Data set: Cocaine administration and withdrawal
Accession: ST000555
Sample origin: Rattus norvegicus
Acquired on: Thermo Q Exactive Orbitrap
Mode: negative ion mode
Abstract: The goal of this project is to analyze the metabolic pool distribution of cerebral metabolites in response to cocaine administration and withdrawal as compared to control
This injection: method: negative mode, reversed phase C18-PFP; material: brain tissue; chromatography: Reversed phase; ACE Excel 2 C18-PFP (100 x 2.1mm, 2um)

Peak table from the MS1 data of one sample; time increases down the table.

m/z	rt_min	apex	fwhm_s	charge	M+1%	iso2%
225.0	0.70	2.8e4	4	-	-	-
250.1	0.70	2.5e4	4	-	-	-
572.1	0.70	2.3e4	5	-	-	-
194.1	0.70	1.7e4	3	-	-	-
396.2	0.70	1.6e4	3	-	-	-
264.1	0.70	1.5e4	2	-	-	-
356.0	0.70	1.5e4	3	-	-	-
231.1	0.70	1.4e4	2	-	-	-
151.1	0.70	1.4e4	3	-	-	-
582.1	0.70	1.1e4	1	-	-	-
133.1	0.70	8.9e3	2	-	-	-
390.9	0.70	3.8e4	3	-	-	-
368.8	0.70	2.9e4	4	-	-	-
354.1	0.70	2.6e4	4	-	-	-
379.0	0.70	2.0e4	6	-	-	-
195.1	0.70	1.6e4	1	-	-	-
578.8	0.70	1.4e4	2	-	-	-
121.1	0.70	1.3e4	3	-	-	-
540.0	0.71	2.1e4	2	-	-	-
189.0	0.71	1.8e4	3	-	-	-
872.8	0.71	1.5e4	3	-	-	-
170.1	0.71	1.4e4	1	-	-	-
97.0	0.71	1.2e4	6	-	-	-
669.5	0.72	4.2e4	3	-	-	-
882.6	0.72	3.4e4	3	1	39	-
692.4	0.72	3.2e4	1	-	-	-
671.8	0.72	2.6e4	3	-	-	-
714.8	0.72	2.6e4	4	-	-	-
843.4	0.72	2.3e4	1	-	-	-
698.8	0.72	1.9e4	3	-	-	-
709.7	0.72	1.5e4	3	-	-	-
876.5	0.72	1.2e4	2	-	-	-
717.5	0.72	7.8e3	2	-	-	-
677.0	0.72	2.4e4	7	1	62	-
544.1	0.72	1.6e4	2	-	-	-
470.2	0.72	9.6e3	1	-	-	-
96.0	0.72	6.4e3	2	-	-	-
322.0	0.73	3.2e4	3	-	-	-
671.0	0.73	2.5e4	4	-	-	-
856.9	0.73	1.4e4	4	-	-	-
889.8	0.73	1.2e4	2	-	-	-
183.0	0.73	4.2e4	2	-	-	-
701.8	0.73	7.0e3	2	-	-	-
539.1	0.73	6.3e3	5	-	-	-
280.9	0.74	3.9e4	3	-	-	-
523.2	0.74	1.3e4	2	1	50	-
856.2	0.74	1.2e4	4	-	-	-
491.0	0.74	9.4e3	2	-	-	-
323.1	0.75	3.0e4	3	-	-	-
355.2	0.75	2.2e4	3	-	-	-
247.1	0.75	2.0e4	3	-	-	-
697.1	0.75	1.8e4	3	1	43	-
786.0	0.75	1.5e4	2	1	21	-
611.9	0.75	1.2e4	2	-	-	-
180.1	0.75	9.9e3	3	-	-	-
696.2	0.75	8.6e3	2	-	-	-
875.0	0.75	8.5e3	2	-	-	-
877.1	0.75	7.8e3	2	1	31	-
482.0	0.75	6.3e3	2	-	-	-
354.2	0.76	2.9e4	3	-	-	-
143.1	0.76	2.3e4	3	-	-	-
423.2	0.76	1.3e4	3	-	-	-
705.1	0.76	1.0e4	4	-	-	-
291.1	0.76	7.6e3	3	-	-	-
530.3	0.76	7.0e3	2	-	-	-
668.0	0.76	5.8e3	3	-	-	-
386.9	0.76	2.6e4	3	-	-	-
439.1	0.76	1.3e4	3	1	26	-
561.9	0.76	1.1e4	2	-	-	-
283.2	0.76	9.4e3	3	-	-	-
367.1	0.76	8.8e3	4	-	-	-
353.1	0.76	7.8e3	3	-	-	-
188.2	0.76	6.4e3	3	-	-	-
158.0	0.77	4.0e4	2	-	-	-
658.1	0.77	3.8e4	3	1	22	7
485.0	0.77	2.7e4	2	1	20	-
362.1	0.77	1.6e4	2	-	-	-
567.0	0.77	1.1e4	3	1	37	-
159.0	0.77	8.7e3	2	-	-	-
606.0	0.77	6.8e3	2	-	-	-
820.0	0.78	8.1e3	2	-	-	-
365.2	0.79	1.8e4	4	-	-	-
233.2	0.79	1.3e4	3	1	13	-
729.0	0.79	7.6e3	2	-	-	-
144.1	0.79	2.5e4	2	-	-	-
372.1	0.79	1.8e4	3	1	18	-
443.0	0.79	1.1e4	3	-	-	-
527.1	0.79	9.9e3	3	-	-	-
408.0	0.80	4.1e4	2	1	29	4
251.1	0.80	2.8e4	2	-	-	-
531.9	0.80	1.9e4	2	-	-	-
278.2	0.80	1.9e4	2	-	-	-
478.9	0.80	1.6e4	2	1	23	-
538.2	0.80	1.2e4	5	-	-	-
648.1	0.80	1.2e4	2	1	63	21
448.1	0.80	1.1e4	3	1	30	-
196.1	0.80	1.1e4	2	-	-	-
706.0	0.80	8.6e3	6	-	-	-
242.2	0.80	8.3e3	2	-	-	-
374.2	0.80	8.3e3	3	-	-	-
545.2	0.80	7.3e3	3	-	-	-
195.1	0.80	7.2e3	6	-	-	-
398.2	0.80	6.7e3	2	-	-	-
277.4	0.80	6.6e3	6	-	-	-
757.8	0.80	6.3e3	3	1	34	24
528.0	0.81	2.2e4	2	-	-	-
299.1	0.81	1.8e4	2	1	33	11
351.1	0.81	1.7e4	2	-	-	-
529.0	0.81	1.2e4	2	1	45	-
469.2	0.81	1.1e4	2	-	-	-
259.2	0.81	1.1e4	2	-	-	-
605.0	0.81	8.7e3	3	-	-	-
767.1	0.81	7.8e3	3	1	70	-
289.1	0.81	7.8e3	2	-	-	-
291.1	0.81	7.1e3	3	-	-	-
493.1	0.81	6.8e3	2	-	-	-
366.1	0.81	6.5e3	5	-	-	-
334.4	0.81	6.3e3	2	-	-	-
531.1	0.81	6.3e3	3	-	-	-
160.1	0.81	6.1e3	3	-	-	-
484.2	0.81	6.1e3	4	-	-	-
275.2	0.81	6.0e3	3	-	-	-
296.3	0.81	5.7e3	2	-	-	-
239.2	0.81	1.6e4	2	-	-	-
435.1	0.81	1.0e4	3	-	-	-
517.9	0.81	9.4e3	3	1	39	-
216.1	0.81	8.7e3	2	-	-	-
264.1	0.81	8.2e3	7	-	-	-
470.1	0.81	7.6e3	2	1	47	-
441.1	0.81	6.3e3	4	-	-	-
546.1	0.81	6.2e3	2	-	-	-
267.2	0.81	5.7e3	3	1	27	-
610.3	0.81	5.7e3	3	-	-	-
756.8	0.82	2.8e4	3	-	-	-
425.0	0.82	2.1e4	7	-	-	-
165.1	0.82	6.6e3	6	-	-	-
820.3	0.82	5.5e3	2	-	-	-
335.2	0.83	3.4e4	3	1	20	-
256.2	0.83	1.9e4	3	1	21	-
601.2	0.83	1.7e4	6	1	19	-
839.1	0.84	1.3e4	2	1	35	-
549.0	0.84	2.3e4	3	1	36	13
424.4	0.84	8.3e3	3	-	-	-
201.1	0.84	5.9e3	5	-	-	-
383.2	0.85	2.6e4	3	1	13	9
845.0	0.85	9.8e3	2	-	-	-
705.1	0.85	9.0e3	1	-	-	-
181.1	0.85	5.6e3	5	-	-	-
892.8	0.86	2.6e4	2	1	44	11
194.1	0.86	8.4e3	5	-	-	-
950.2	0.86	7.3e3	2	1	67	-
701.1	0.86	7.7e3	3	1	52	-
620.1	0.86	7.6e3	3	1	38	13
700.3	0.87	9.1e3	2	-	-	-
196.1	0.87	8.7e3	2	-	-	-
292.2	0.87	8.2e3	2	1	28	28
125.0	0.87	5.6e3	2	-	-	-
321.1	0.87	5.6e3	2	-	-	-
266.1	0.88	1.2e4	2	-	-	-
683.0	0.88	7.4e3	2	-	-	-
325.1	0.88	6.7e3	4	1	25	-
215.1	0.89	9.4e3	2	-	-	-
236.1	0.89	8.9e3	4	-	-	-
359.1	0.90	1.7e4	2	1	25	-
276.0	0.90	1.4e4	2	1	17	11
647.0	0.91	9.3e3	3	1	36	-
387.0	0.92	2.3e4	2	1	21	-
455.8	0.92	1.4e4	2	1	30	11
262.1	0.92	1.0e4	2	-	-	-
178.1	0.92	6.3e3	1	-	-	-
817.0	0.93	3.7e4	2	1	31	10
172.1	0.93	6.4e3	3	-	-	-
839.2	0.94	8.7e3	4	-	-	-
838.2	0.94	6.2e3	3	-	-	-
820.2	0.94	6.0e3	4	1	62	-
382.2	0.94	1.8e4	2	-	-	-
604.9	0.94	1.5e4	2	1	29	-
710.8	0.94	7.1e3	2	1	30	-
318.1	0.95	1.3e4	2	1	12	14
587.1	0.95	9.7e3	2	1	27	-
545.3	0.95	7.5e3	4	-	-	-
763.2	0.97	1.1e4	10	1	31	-
862.1	0.97	2.1e4	2	1	40	10
612.1	0.97	1.8e4	2	1	34	14
199.2	0.97	7.0e3	4	-	-	-
335.2	0.97	7.0e3	2	1	16	-
222.1	0.97	6.6e3	2	-	-	-
831.0	0.98	1.3e4	3	1	34	25
333.2	0.98	7.2e3	2	1	36	-
513.2	0.98	6.8e3	2	1	22	-
346.2	0.99	6.9e3	2	-	-	-
265.1	1.00	7.6e3	3	-	-	-
166.1	1.00	6.1e3	2	-	-	-
605.0	1.01	9.9e3	3	1	32	12
711.0	1.01	5.7e3	2	-	-	-
867.1	1.01	3.7e4	2	1	42	11
201.1	1.01	3.7e4	6	1	14	-
949.1	1.01	1.4e4	2	1	46	13
205.1	1.01	5.4e3	3	-	-	-
357.1	1.02	1.8e4	2	1	21	-
